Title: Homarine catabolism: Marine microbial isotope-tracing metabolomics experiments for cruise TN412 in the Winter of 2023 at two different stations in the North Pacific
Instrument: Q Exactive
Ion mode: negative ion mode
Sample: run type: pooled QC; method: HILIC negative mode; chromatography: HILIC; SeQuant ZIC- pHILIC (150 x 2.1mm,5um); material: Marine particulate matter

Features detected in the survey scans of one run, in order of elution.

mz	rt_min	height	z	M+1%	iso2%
99.008	0.08	1.3e5	-	-	-
99.925	0.08	1.3e5	-	-	-
227.057	0.08	1.1e5	-	-	-
112.998	0.08	1.1e5	-	-	-
148.015	0.08	1.0e5	-	-	-
109.023	0.08	9.9e4	-	-	-
112.014	0.08	8.2e4	-	-	-
63.991	0.15	2.2e5	-	-	-
117.018	0.15	1.7e5	-	-	-
227.202	0.15	6.2e4	-	-	-
101.982	0.15	5.9e4	-	-	-
272.019	0.16	7.4e4	-	-	-
336.328	0.18	1.1e5	-	-	-
643.797	0.18	5.5e4	-	-	-
114.935	0.19	1.5e5	-	-	-
89.023	0.19	7.7e4	-	-	-
61.998	0.21	1.2e5	-	-	-
115.003	0.21	1.1e5	-	-	-
239.140	0.21	6.4e4	-	-	-
124.028	0.21	3.8e4	-	-	-
284.268	0.23	1.3e5	-	-	-
185.976	0.24	7.7e4	-	-	-
417.976	0.24	6.4e4	-	-	-
560.317	0.25	7.4e4	2	75	-
99.044	0.25	4.6e4	-	-	-
61.017	0.27	1.1e5	-	-	-
312.012	0.29	1.1e5	-	-	-
377.983	0.30	9.5e4	-	-	-
102.989	0.32	4.2e4	-	-	-
101.023	0.33	4.8e4	-	-	-
124.001	0.38	1.2e5	-	-	-
61.027	0.38	9.7e4	-	-	-
117.091	0.38	9.2e4	-	-	-
61.004	0.38	8.7e4	-	-	-
732.090	0.38	3.9e4	-	-	-
802.740	0.39	5.5e4	-	-	-
118.941	0.39	4.4e4	-	-	-
74.024	0.41	4.9e4	-	-	-
148.112	0.41	4.4e4	-	-	-
214.081	0.42	1.8e5	-	-	-
95.979	0.44	4.4e4	-	-	-
293.176	0.46	7.1e4	-	-	-
590.815	0.46	6.2e4	-	-	-
167.960	0.46	5.8e4	-	-	-
112.985	0.46	5.3e4	-	-	-
227.202	0.46	5.0e4	-	-	-
61.036	0.47	9.9e4	-	-	-
115.003	0.47	6.5e4	-	-	-
96.008	0.47	5.9e4	-	-	-
114.935	0.49	1.3e5	-	-	-
116.933	0.49	7.3e4	-	-	-
168.961	0.49	4.0e4	-	-	-
111.019	0.50	5.1e4	-	-	-
114.935	0.56	1.2e5	-	-	-
239.140	0.58	6.5e4	-	-	-
283.630	0.58	4.8e4	-	-	-
300.980	0.63	9.1e4	-	-	-
101.023	0.63	6.7e4	-	-	-
507.836	0.64	4.3e4	-	-	-
652.790	0.64	4.1e4	-	-	-
151.039	0.66	5.2e4	-	-	-
473.283	0.66	4.9e4	-	-	-
103.027	0.66	3.5e4	-	-	-
99.019	0.67	4.3e4	-	-	-
82.960	0.67	4.1e4	-	-	-
170.996	0.69	4.5e4	-	-	-
211.277	0.70	3.9e4	-	-	-
146.024	0.72	5.4e4	-	-	-
107.035	0.73	1.2e5	-	-	-
103.998	0.73	2.7e4	-	-	-
272.019	0.75	8.3e4	-	-	-
61.027	0.77	7.8e4	-	-	-
61.003	0.79	8.9e4	-	-	-
129.055	0.80	6.1e4	-	-	-
227.052	0.80	4.0e4	-	-	-
227.202	0.80	3.3e4	-	-	-
81.014	0.80	3.3e4	-	-	-
483.948	0.82	2.7e4	-	-	-
238.128	0.83	3.6e4	-	-	-
148.112	0.85	4.5e4	-	-	-
78.918	0.85	4.3e4	-	-	-
311.169	0.86	5.6e4	-	-	-
212.877	0.86	4.6e4	-	-	-
402.872	0.89	3.6e4	-	-	-
250.037	0.91	4.9e4	-	-	-
114.019	0.92	2.8e4	-	-	-
283.630	0.94	4.1e4	-	-	-
109.040	0.96	1.0e5	-	-	-
91.029	0.96	6.8e4	-	-	-
100.039	0.96	5.1e4	-	-	-
221.154	0.97	2.7e4	-	-	-
718.761	0.99	1.5e5	-	-	-
211.277	1.00	3.5e4	-	-	-
99.044	1.04	4.2e4	-	-	-
101.023	1.05	6.8e4	-	-	-
61.036	1.07	9.3e4	-	-	-
61.027	1.08	9.0e4	-	-	-
118.941	1.08	3.5e4	-	-	-
473.283	1.08	3.5e4	-	-	-
123.970	1.08	3.0e4	-	-	-
